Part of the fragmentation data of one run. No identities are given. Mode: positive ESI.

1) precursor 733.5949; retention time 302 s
184.073|312,675.541|1000,733.593|182

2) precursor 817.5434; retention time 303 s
163.110|68,184.074|42,219.173|125,444.220|30,470.226|50,475.257|49,503.285|89,526.286|30,576.269|210,632.331|296,688.393|689,697.520|51,713.484|211,744.456|166,757.534|100,759.547|29,800.522|46,817.538|1000

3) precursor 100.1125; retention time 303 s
53.042|45,55.058|1000,83.087|711,100.114|583

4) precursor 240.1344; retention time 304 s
85.039|588,127.086|769,149.019|166,157.135|136,180.976|183,195.116|38,198.085|115,240.134|1000

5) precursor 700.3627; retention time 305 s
184.074|45,327.252|313,339.084|43,515.473|41,517.457|39,539.221|879,641.459|53,700.360|1000

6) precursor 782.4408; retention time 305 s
100.114|121,184.071|328,514.444|121,514.467|121,617.428|57,638.451|352,697.522|1000,698.512|61,723.481|134,751.516|84,764.565|106,782.437|871

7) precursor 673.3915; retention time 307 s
100.114|266,184.081|51,560.063|269,574.403|1000,656.395|389

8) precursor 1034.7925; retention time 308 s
514.474|68,638.450|289,697.523|1000,698.524|71,972.909|42,1017.668|57,1034.787|521

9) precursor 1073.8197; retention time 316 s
540.475|41,664.462|130,723.538|1000,1073.811|653

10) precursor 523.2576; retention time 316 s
91.053|18,107.049|66,115.053|27,131.047|46,131.083|70,141.067|23,144.050|27,145.066|25,159.019|132,159.079|438,215.082|101,253.122|109,523.258|1000

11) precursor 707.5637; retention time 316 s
524.497|126,648.489|301,707.563|1000

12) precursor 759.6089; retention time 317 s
184.073|283,701.558|1000

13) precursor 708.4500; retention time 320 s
88.078|43,88.114|281,621.346|1000,649.496|104

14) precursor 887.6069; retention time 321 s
184.073|104,627.525|58,723.535|66,802.517|46,810.492|48,828.543|73,829.554|1000,887.605|481

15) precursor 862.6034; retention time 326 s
184.072|138,804.549|1000,862.602|206

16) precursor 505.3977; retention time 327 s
59.062|1000,100.113|172,127.088|97

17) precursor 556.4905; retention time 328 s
89.058|45,100.113|810,133.084|108,177.115|65,371.226|466,371.246|63,538.525|57,539.412|313,556.494|1000

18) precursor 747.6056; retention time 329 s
184.073|386,689.555|643,729.596|40,747.599|1000

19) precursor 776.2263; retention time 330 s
184.074|247,185.073|58,223.060|43,266.995|64,281.048|175,297.082|67,341.017|215,355.072|576,371.102|358,429.086|268,445.118|209,489.236|68,503.110|110,519.130|67,571.460|88,593.449|808,616.170|49,617.173|119,690.474|39,690.495|103,717.440|956,730.542|180,741.192|140,741.218|60,746.017|67,749.551|94,754.548|208,755.537|74,755.569|101,774.571|150,776.228|1000

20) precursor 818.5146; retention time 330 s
162.960|10,179.103|31,184.072|64,219.173|44,220.173|24,583.341|26,635.406|19,719.587|18,730.539|36,731.537|246,752.497|10,752.537|15,759.394|13,759.433|114,759.559|10,760.575|61,776.508|18,788.519|10,801.495|21,801.524|58,802.526|10,818.515|1000

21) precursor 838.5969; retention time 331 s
184.073|122,780.552|1000,838.602|241

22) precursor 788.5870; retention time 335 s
184.073|167,730.538|1000,788.591|337

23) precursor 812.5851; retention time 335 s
184.073|281,576.506|104,627.519|80,627.553|63,752.527|52,754.539|870,794.618|52,806.509|90,812.577|1000

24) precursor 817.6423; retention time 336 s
184.073|154,730.537|1000,817.651|45

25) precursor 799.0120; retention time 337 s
86.098|82,124.999|44,184.073|1000,391.282|78,613.511|153

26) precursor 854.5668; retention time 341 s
184.073|121,577.517|497,837.545|61,854.562|1000

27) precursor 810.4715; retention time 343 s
100.114|129,184.073|193,185.077|16,339.294|49,625.516|321,627.494|25,645.443|22,666.481|14,669.497|14,669.532|31,725.555|76,728.568|15,751.486|33,752.555|64,792.601|30,807.985|21,810.476|1000

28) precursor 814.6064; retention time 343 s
184.073|133,756.552|1000,814.604|226

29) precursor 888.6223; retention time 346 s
184.073|127,830.569|1000,888.634|200

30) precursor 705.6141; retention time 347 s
124.999|48,184.073|1000,185.076|489,186.077|240,687.569|83

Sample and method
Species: Homo sapiens
Study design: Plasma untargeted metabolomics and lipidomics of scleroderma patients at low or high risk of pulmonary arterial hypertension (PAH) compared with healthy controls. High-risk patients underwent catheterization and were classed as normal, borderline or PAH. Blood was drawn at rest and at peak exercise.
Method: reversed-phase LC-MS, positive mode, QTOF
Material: plasma
Treatment: rest
Clinical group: healthy control
Study: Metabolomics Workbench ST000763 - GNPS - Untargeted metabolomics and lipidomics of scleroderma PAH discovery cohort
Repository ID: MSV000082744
